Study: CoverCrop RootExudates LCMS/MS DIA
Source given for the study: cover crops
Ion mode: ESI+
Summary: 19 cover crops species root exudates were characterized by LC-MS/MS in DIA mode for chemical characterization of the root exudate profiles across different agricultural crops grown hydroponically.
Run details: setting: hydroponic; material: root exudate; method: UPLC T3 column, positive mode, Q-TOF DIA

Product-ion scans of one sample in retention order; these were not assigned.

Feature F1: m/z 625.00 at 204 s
349.183; 1000 | 350.186; 151 | 363.162; 140 | 86.097; 59 | 120.081; 55 | 365.158; 43 | 116.071; 39 | 305.156; 38 | 136.063; 35 | 279.094; 32 | 349.372; 31

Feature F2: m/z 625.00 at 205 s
349.184; 1000 | 350.187; 151 | 120.081; 107 | 86.097; 97 | 116.071; 65 | 136.065; 62 | 323.196; 62 | 619.164; 49 | 363.164; 44 | 112.112; 43 | 213.123; 43 | 279.093; 41 | 365.156; 40 | 84.960; 35 | 347.123; 35 | 107.051; 33 | 191.082; 33 | 201.048; 33 | 219.148; 30

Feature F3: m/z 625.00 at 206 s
349.183; 1000 | 120.081; 260 | 86.097; 186 | 350.187; 164 | 116.070; 155 | 323.196; 151 | 619.162; 129 | 279.093; 116 | 112.112; 109 | 136.063; 108 | 107.052; 100 | 243.088; 95 | 377.145; 91 | 213.123; 89 | 201.047; 87 | 347.122; 84 | 84.960; 83 | 219.148; 81 | 394.230; 77 | 143.118; 71 | 191.082; 68 | 245.137; 64

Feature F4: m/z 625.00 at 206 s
349.183; 1000 | 120.081; 624 | 86.097; 493 | 323.197; 486 | 116.071; 366 | 136.064; 366 | 243.088; 317 | 377.145; 317 | 112.112; 294 | 279.094; 275 | 347.123; 261 | 213.123; 254 | 619.164; 249 | 201.047; 232 | 191.082; 229 | 84.960; 224 | 394.231; 221 | 303.143; 187 | 219.150; 187 | 350.187; 185 | 164.107; 183 | 107.058; 179

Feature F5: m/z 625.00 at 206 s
323.197; 1000 | 120.081; 967 | 86.097; 773 | 136.065; 607 | 116.070; 590 | 347.122; 558 | 349.184; 534 | 279.093; 487 | 112.112; 486 | 191.082; 479 | 394.231; 452 | 243.089; 448 | 377.146; 430 | 84.960; 389 | 213.124; 387 | 201.047; 367 | 164.107; 338 | 433.169; 324 | 70.066; 308 | 107.060; 297 | 219.149; 288 | 152.058; 283

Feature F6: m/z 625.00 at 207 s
323.197; 1000 | 347.122; 935 | 120.081; 918 | 191.082; 876 | 86.097; 706 | 116.071; 570 | 136.064; 564 | 112.112; 518 | 279.093; 451 | 394.231; 420 | 201.048; 394 | 84.960; 388 | 213.124; 376 | 164.108; 370 | 357.182; 340 | 433.169; 325 | 107.061; 321 | 184.073; 313 | 121.029; 289 | 377.146; 278 | 243.089; 269 | 596.293; 264

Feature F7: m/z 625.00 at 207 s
347.122; 1000 | 191.082; 769 | 323.197; 712 | 120.081; 640 | 86.096; 577 | 136.063; 428 | 394.230; 398 | 112.113; 376 | 279.093; 372 | 116.070; 371 | 357.181; 327 | 164.108; 303 | 84.960; 299 | 201.048; 274 | 213.122; 258 | 596.291; 244 | 107.061; 240 | 121.029; 235 | 184.074; 230 | 307.130; 222 | 375.128; 215 | 275.146; 202

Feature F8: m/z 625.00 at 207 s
347.122; 1000 | 120.081; 812 | 191.081; 751 | 86.096; 642 | 323.196; 614 | 394.231; 567 | 136.063; 494 | 357.180; 453 | 112.113; 448 | 116.070; 412 | 279.094; 405 | 392.214; 393 | 84.960; 389 | 201.048; 348 | 164.108; 318 | 184.074; 316 | 213.124; 298 | 596.291; 284 | 107.060; 271 | 121.029; 261 | 152.055; 255 | 325.139; 251

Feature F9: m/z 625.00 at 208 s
120.081; 1000 | 86.097; 932 | 394.231; 767 | 136.063; 740 | 357.180; 711 | 347.122; 632 | 392.212; 583 | 323.196; 564 | 279.095; 558 | 191.081; 507 | 112.112; 457 | 213.124; 442 | 201.048; 434 | 116.071; 427 | 84.960; 425 | 596.291; 405 | 184.074; 380 | 121.028; 346 | 197.129; 345 | 275.146; 337 | 132.102; 326 | 399.164; 324

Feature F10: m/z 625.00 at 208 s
120.081; 1000 | 86.097; 990 | 136.064; 870 | 394.231; 795 | 357.179; 746 | 279.094; 518 | 112.113; 483 | 197.129; 469 | 275.146; 443 | 116.071; 438 | 213.124; 424 | 399.164; 423 | 84.960; 416 | 201.048; 415 | 596.289; 410 | 184.074; 406 | 392.216; 403 | 132.102; 401 | 107.060; 392 | 243.133; 386 | 323.198; 370 | 84.045; 365

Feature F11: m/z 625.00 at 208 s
86.097; 1000 | 394.230; 899 | 120.081; 884 | 136.063; 878 | 357.179; 750 | 275.146; 551 | 279.093; 499 | 197.129; 468 | 184.072; 457 | 399.164; 451 | 112.112; 440 | 508.144; 434 | 201.047; 432 | 84.960; 424 | 596.293; 409 | 107.059; 396 | 132.102; 395 | 84.045; 371 | 116.071; 369 | 243.134; 361 | 213.123; 345 | 375.127; 328

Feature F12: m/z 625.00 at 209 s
394.231; 1000 | 357.181; 976 | 120.081; 932 | 86.097; 873 | 136.063; 834 | 107.059; 681 | 184.074; 608 | 275.146; 590 | 112.113; 511 | 508.143; 508 | 279.094; 480 | 84.960; 462 | 479.283; 401 | 189.139; 388 | 201.047; 379 | 375.128; 375 | 197.129; 374 | 213.123; 363 | 116.071; 353 | 596.290; 346 | 290.160; 332 | 121.029; 331
